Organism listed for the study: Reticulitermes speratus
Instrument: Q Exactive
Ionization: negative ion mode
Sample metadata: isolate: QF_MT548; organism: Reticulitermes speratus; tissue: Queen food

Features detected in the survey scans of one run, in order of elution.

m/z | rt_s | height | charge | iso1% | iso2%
553.7462 | 2181 | 8.5e4 | - | - | -
660.7141 | 2181 | 8.4e4 | - | - | -
496.7928 | 2181 | 7.8e4 | 1 | 48 | -
553.8430 | 2181 | 7.2e4 | - | - | -
348.8615 | 2181 | 6.5e4 | - | - | -
465.7897 | 2181 | 5.8e4 | - | - | -
509.8009 | 2181 | 5.0e4 | - | - | -
584.7500 | 2181 | 4.9e4 | - | - | -
555.8419 | 2181 | 4.9e4 | - | - | -
463.7710 | 2181 | 4.6e4 | - | - | -
420.8432 | 2181 | 4.4e4 | - | - | -
537.7722 | 2181 | 4.2e4 | - | - | -
390.8726 | 2181 | 4.0e4 | - | - | -
436.8176 | 2181 | 3.9e4 | - | - | -
533.7781 | 2181 | 3.5e4 | - | - | -
568.7759 | 2181 | 3.4e4 | - | - | -
621.7347 | 2181 | 3.3e4 | - | - | -
504.7825 | 2181 | 3.1e4 | - | - | -
623.7530 | 2181 | 2.9e4 | - | - | -
432.8230 | 2181 | 2.7e4 | - | - | -
525.8114 | 2181 | 2.6e4 | - | - | -
350.8599 | 2181 | 2.5e4 | - | - | -
416.8490 | 2181 | 2.5e4 | - | - | -
607.7794 | 2181 | 2.3e4 | - | - | -
537.7951 | 2181 | 2.2e4 | - | - | -
505.8061 | 2181 | 1.3e4 | - | - | -
521.8177 | 2181 | 1.1e4 | - | - | -
309.8581 | 2181 | 9.0e3 | - | - | -
434.8219 | 2181 | 8.8e3 | - | - | -
559.7785 | 2181 | 8.2e3 | - | - | -
507.8009 | 2191 | 7.6e4 | - | - | -
568.7762 | 2191 | 6.8e4 | - | - | -
537.7722 | 2191 | 4.6e4 | - | - | -
420.8434 | 2191 | 4.4e4 | - | - | -
623.7536 | 2191 | 4.4e4 | - | - | -
436.8178 | 2191 | 4.2e4 | - | - | -
366.9076 | 2191 | 4.1e4 | - | - | -
549.7517 | 2191 | 3.8e4 | - | - | -
637.7088 | 2191 | 3.2e4 | - | - | -
566.7755 | 2191 | 3.0e4 | - | - | -
432.8229 | 2191 | 2.4e4 | - | - | -
307.8577 | 2191 | 2.2e4 | - | - | -
484.8368 | 2191 | 1.1e4 | - | - | -
588.7680 | 2191 | 9.9e3 | - | - | -
553.7459 | 2194 | 9.6e4 | - | - | -
515.7908 | 2194 | 6.2e4 | - | - | -
509.8000 | 2194 | 5.8e4 | - | - | -
533.7780 | 2194 | 5.0e4 | - | - | -
479.7453 | 2194 | 4.9e4 | - | - | -
504.7820 | 2194 | 4.7e4 | - | - | -
463.7711 | 2194 | 4.6e4 | - | - | -
607.7786 | 2194 | 4.5e4 | - | - | -
595.7583 | 2194 | 4.1e4 | - | - | -
348.8613 | 2194 | 3.9e4 | - | - | -
390.8726 | 2194 | 3.8e4 | - | - | -
570.7715 | 2194 | 3.4e4 | 1 | 40 | -
656.7187 | 2194 | 3.2e4 | - | - | -
456.8661 | 2194 | 9.3e3 | - | - | -
806.5970 | 2194 | 8.7e3 | - | - | -
375.8802 | 2194 | 8.1e3 | - | - | -
492.8165 | 2198 | 8.8e3 | - | - | -
570.3622 | 2202 | 1.1e4 | - | - | -
512.7982 | 2203 | 8.3e4 | - | - | -
390.8726 | 2203 | 8.1e4 | - | - | -
348.8614 | 2203 | 6.4e4 | - | - | -
509.8014 | 2203 | 6.3e4 | - | - | -
366.9076 | 2203 | 3.2e4 | - | - | -
416.8487 | 2203 | 2.6e4 | - | - | -
432.8228 | 2203 | 2.2e4 | - | - | -
363.8783 | 2203 | 1.5e4 | - | - | -
428.8283 | 2203 | 1.4e4 | - | - | -
360.8833 | 2203 | 1.0e4 | - | - | -
916.5748 | 2209 | 2.5e4 | 1 | 31 | -
900.6010 | 2209 | 2.2e4 | - | - | -
984.5631 | 2209 | 1.3e4 | - | - | -
662.7545 | 2209 | 9.3e3 | - | - | -
536.8880 | 2213 | 8.9e3 | - | - | -
390.8726 | 2216 | 5.1e4 | 1 | 15 | -
420.8428 | 2216 | 4.8e4 | - | - | -
348.8615 | 2216 | 4.5e4 | - | - | -
366.9076 | 2216 | 4.3e4 | - | - | -
436.8178 | 2216 | 3.4e4 | - | - | -
726.5497 | 2216 | 2.0e4 | 1 | 54 | -
596.7626 | 2216 | 1.7e4 | - | - | -
378.9833 | 2216 | 1.1e4 | - | - | -
744.5603 | 2219 | 2.5e4 | - | - | -
439.4185 | 2221 | 4.2e4 | 1 | 29 | -
562.8177 | 2223 | 2.0e4 | - | - | -
539.8270 | 2228 | 3.0e4 | - | - | -
294.9548 | 2228 | 1.8e4 | - | - | -
836.6955 | 2228 | 1.4e4 | - | - | -
480.8547 | 2228 | 1.3e4 | - | - | -
620.8501 | 2228 | 1.1e4 | - | - | -
707.7523 | 2228 | 9.0e3 | - | - | -
691.7777 | 2228 | 8.3e3 | - | - | -
730.7423 | 2228 | 8.2e3 | - | - | -
662.7542 | 2230 | 8.8e3 | - | - | -
610.5467 | 2234 | 9.5e3 | - | - | -
828.5220 | 2236 | 5.9e4 | 1 | 41 | 16
812.5482 | 2236 | 5.2e4 | 1 | 51 | -
912.4839 | 2236 | 1.2e4 | - | - | -
880.5343 | 2236 | 1.0e4 | - | - | -
896.5092 | 2238 | 2.0e4 | 1 | 44 | -
429.3533 | 2240 | 1.2e4 | - | - | -
340.2052 | 2244 | 9.7e3 | - | - | -
571.4538 | 2246 | 5.9e4 | 1 | 32 | 29
617.4598 | 2246 | 1.4e4 | 1 | 46 | -
333.9273 | 2246 | 1.0e4 | - | - | -
522.7653 | 2246 | 8.9e3 | - | - | -
658.7449 | 2246 | 8.4e3 | - | - | -
459.8423 | 2248 | 1.3e4 | - | - | -
530.8679 | 2248 | 1.2e4 | - | - | -
655.4167 | 2248 | 8.4e3 | - | - | -
500.7881 | 2250 | 8.0e4 | - | - | -
242.9397 | 2250 | 9.8e3 | - | - | -
462.8807 | 2252 | 1.9e4 | - | - | -
543.8043 | 2252 | 9.4e3 | - | - | -
474.9862 | 2260 | 8.7e4 | - | - | -
582.7516 | 2260 | 7.7e4 | - | - | -
420.8433 | 2260 | 5.5e4 | - | - | -
656.7205 | 2260 | 5.4e4 | - | - | -
483.8362 | 2260 | 5.4e4 | - | - | -
323.9987 | 2260 | 4.6e4 | - | - | -
650.7391 | 2260 | 4.2e4 | - | - | -
441.7890 | 2260 | 3.7e4 | - | - | -
307.8578 | 2260 | 3.6e4 | - | - | -
416.8489 | 2260 | 3.3e4 | - | - | -
384.0569 | 2260 | 3.2e4 | - | - | -
419.9875 | 2260 | 2.7e4 | - | - | -
306.8609 | 2260 | 2.3e4 | - | - | -
521.8174 | 2260 | 2.3e4 | - | - | -
396.8917 | 2260 | 2.3e4 | - | - | -
543.8576 | 2260 | 2.2e4 | - | - | -
525.8481 | 2260 | 2.2e4 | - | - | -
363.8780 | 2260 | 2.2e4 | - | - | -
617.7714 | 2260 | 2.2e4 | - | - | -
274.8913 | 2260 | 2.1e4 | - | - | -
554.7478 | 2260 | 1.8e4 | - | - | -
401.8554 | 2260 | 1.8e4 | - | - | -
229.8749 | 2260 | 1.5e4 | - | - | -
309.8582 | 2260 | 1.3e4 | - | - | -
370.8283 | 2260 | 1.2e4 | - | - | -
251.1493 | 2260 | 1.2e4 | - | - | -
260.9980 | 2260 | 1.1e4 | - | - | -
451.2946 | 2260 | 1.0e4 | - | - | -
360.9927 | 2260 | 1.0e4 | - | - | -
425.9928 | 2260 | 9.3e3 | - | - | -
726.7323 | 2260 | 9.2e3 | - | - | -
278.8874 | 2260 | 8.2e3 | - | - | -
549.7518 | 2265 | 8.1e4 | - | - | -
652.7390 | 2265 | 7.5e4 | - | - | -
617.7398 | 2265 | 5.2e4 | - | - | -
566.7761 | 2265 | 4.9e4 | - | - | -
366.9076 | 2265 | 4.8e4 | - | - | -
436.8176 | 2265 | 4.6e4 | - | - | -
570.7712 | 2265 | 4.4e4 | - | - | -
536.7964 | 2265 | 4.0e4 | - | - | -
663.7461 | 2265 | 3.8e4 | 1 | 22 | -
654.7330 | 2265 | 3.7e4 | - | - | -
412.8675 | 2265 | 3.6e4 | - | - | -
636.7636 | 2265 | 3.3e4 | - | - | -
670.7080 | 2265 | 2.7e4 | - | - | -
504.8054 | 2265 | 2.4e4 | - | - | -
593.7633 | 2265 | 2.4e4 | 1 | 46 | -
648.7426 | 2265 | 2.3e4 | - | - | -
579.7840 | 2265 | 2.2e4 | - | - | -
409.8702 | 2265 | 1.9e4 | - | - | -
496.8296 | 2265 | 1.8e4 | - | - | -
736.6992 | 2265 | 1.8e4 | - | - | -
444.8156 | 2265 | 1.7e4 | - | - | -
720.7254 | 2265 | 1.7e4 | - | - | -
531.7595 | 2265 | 1.6e4 | - | - | -
412.8547 | 2265 | 1.5e4 | - | - | -
428.8282 | 2265 | 1.5e4 | - | - | -
605.7607 | 2265 | 1.4e4 | - | - | -
520.7789 | 2265 | 1.4e4 | - | - | -
450.8693 | 2265 | 1.1e4 | - | - | -
393.8961 | 2265 | 9.5e3 | - | - | -
467.7888 | 2267 | 9.2e4 | - | - | -
299.9205 | 2267 | 8.6e4 | - | - | -
555.8422 | 2267 | 7.4e4 | - | - | -
390.8728 | 2267 | 7.3e4 | 1 | 24 | -
504.7822 | 2267 | 7.3e4 | - | - | -
497.7921 | 2267 | 7.3e4 | - | - | -
463.7710 | 2267 | 7.1e4 | - | - | -
537.7721 | 2267 | 6.1e4 | - | - | -
367.9088 | 2267 | 5.7e4 | - | - | -
479.7453 | 2267 | 5.6e4 | - | - | -
621.7344 | 2267 | 5.4e4 | - | - | -
515.7902 | 2267 | 5.2e4 | - | - | -
668.7117 | 2267 | 5.2e4 | - | - | -
637.7082 | 2267 | 3.9e4 | - | - | -
505.8057 | 2267 | 3.7e4 | - | - | -
232.9322 | 2267 | 3.5e4 | - | - | -
432.8232 | 2267 | 3.4e4 | - | - | -
257.9203 | 2267 | 3.2e4 | - | - | -
350.8600 | 2267 | 2.9e4 | - | - | -
504.7639 | 2267 | 2.7e4 | - | - | -
239.9502 | 2267 | 2.6e4 | - | - | -
328.9058 | 2267 | 2.6e4 | - | - | -
